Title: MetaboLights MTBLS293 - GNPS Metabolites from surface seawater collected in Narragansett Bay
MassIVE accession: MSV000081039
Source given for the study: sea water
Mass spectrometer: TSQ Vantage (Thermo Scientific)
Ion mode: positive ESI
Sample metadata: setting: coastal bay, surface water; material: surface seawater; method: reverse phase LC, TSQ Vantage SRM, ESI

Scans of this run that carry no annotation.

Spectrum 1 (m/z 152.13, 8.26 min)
89.044 : 6%
90.012 : 30%
106.966 : 23%
107.880 : 51%
110.031 : 5%
111.016 : 48%
114.017 : 7%
124.126 : 21%
130.949 : 55%
132.168 : 6%
133.977 : 23%
134.998 : 100%

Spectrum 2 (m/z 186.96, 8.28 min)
87.942 : 11%
96.889 : 20%
124.869 : 46%
130.107 : 12%
141.026 : 6%
143.001 : 31%
145.898 : 100%
163.879 : 11%
168.191 : 6%
169.051 : 22%
170.009 : 4%

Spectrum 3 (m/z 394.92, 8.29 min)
133.929 : 47%
150.006 : 17%
168.021 : 40%
198.178 : 43%
239.199 : 19%
248.312 : 24%
251.876 : 13%
279.954 : 16%
282.126 : 29%
348.159 : 21%
348.898 : 39%
350.201 : 17%
352.962 : 81%
355.983 : 22%
359.042 : 36%
366.916 : 27%
376.189 : 100%
377.296 : 45%

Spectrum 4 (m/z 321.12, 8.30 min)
149.048 : 41%
156.027 : 100%
176.784 : 8%
191.074 : 10%
201.044 : 18%
249.039 : 8%
254.122 : 9%
261.023 : 93%
266.991 : 12%
274.999 : 54%
276.131 : 7%
276.991 : 38%
279.969 : 28%
283.136 : 14%
285.147 : 62%
288.876 : 7%
303.206 : 41%
312.309 : 20%

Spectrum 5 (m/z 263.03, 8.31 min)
216.926 : 100%
221.008 : 5%
245.148 : 18%

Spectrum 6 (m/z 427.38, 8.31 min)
129.093 : 29%
149.092 : 12%
214.010 : 6%
256.818 : 6%
269.141 : 100%
281.071 : 5%
287.110 : 54%
301.142 : 4%
358.717 : 7%
364.090 : 11%
369.031 : 4%
370.912 : 3%
381.970 : 6%
383.395 : 6%
386.183 : 4%
409.000 : 21%
410.327 : 25%

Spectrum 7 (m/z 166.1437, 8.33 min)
116.104 : 3%
120.045 : 14%
122.922 : 4%
123.921 : 19%
131.013 : 3%
134.107 : 6%
137.934 : 5%
144.131 : 3%
148.092 : 8%
148.985 : 100%

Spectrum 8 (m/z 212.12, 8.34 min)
93.918 : 85%
118.920 : 98%
195.092 : 100%

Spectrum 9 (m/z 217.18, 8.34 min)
72.944 : 46%
80.911 : 9%
98.885 : 39%
110.958 : 34%
120.921 : 8%
127.001 : 70%
142.868 : 18%
144.845 : 23%
155.089 : 68%
156.036 : 8%
170.954 : 31%
173.017 : 100%
175.050 : 36%
175.860 : 80%
199.135 : 67%
200.072 : 17%
204.760 : 8%
208.216 : 35%

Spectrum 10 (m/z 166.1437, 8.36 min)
103.069 : 4%
125.105 : 4%
125.871 : 50%
126.981 : 75%
139.967 : 6%
149.851 : 35%
150.991 : 100%
156.017 : 12%

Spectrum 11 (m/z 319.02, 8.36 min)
110.083 : 3%
178.947 : 3%
180.779 : 16%
182.974 : 11%
214.128 : 17%
217.092 : 10%
220.002 : 7%
259.166 : 26%
273.179 : 25%
277.875 : 100%
283.146 : 17%
291.067 : 10%
295.862 : 25%
301.233 : 69%
302.216 : 5%

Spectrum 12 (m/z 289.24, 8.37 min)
94.908 : 4%
118.953 : 4%
144.842 : 17%
172.047 : 3%
187.139 : 6%
189.039 : 6%
193.061 : 5%
217.038 : 4%
220.969 : 5%
231.214 : 5%
247.870 : 100%
253.284 : 14%
266.078 : 3%
270.974 : 60%
272.087 : 8%
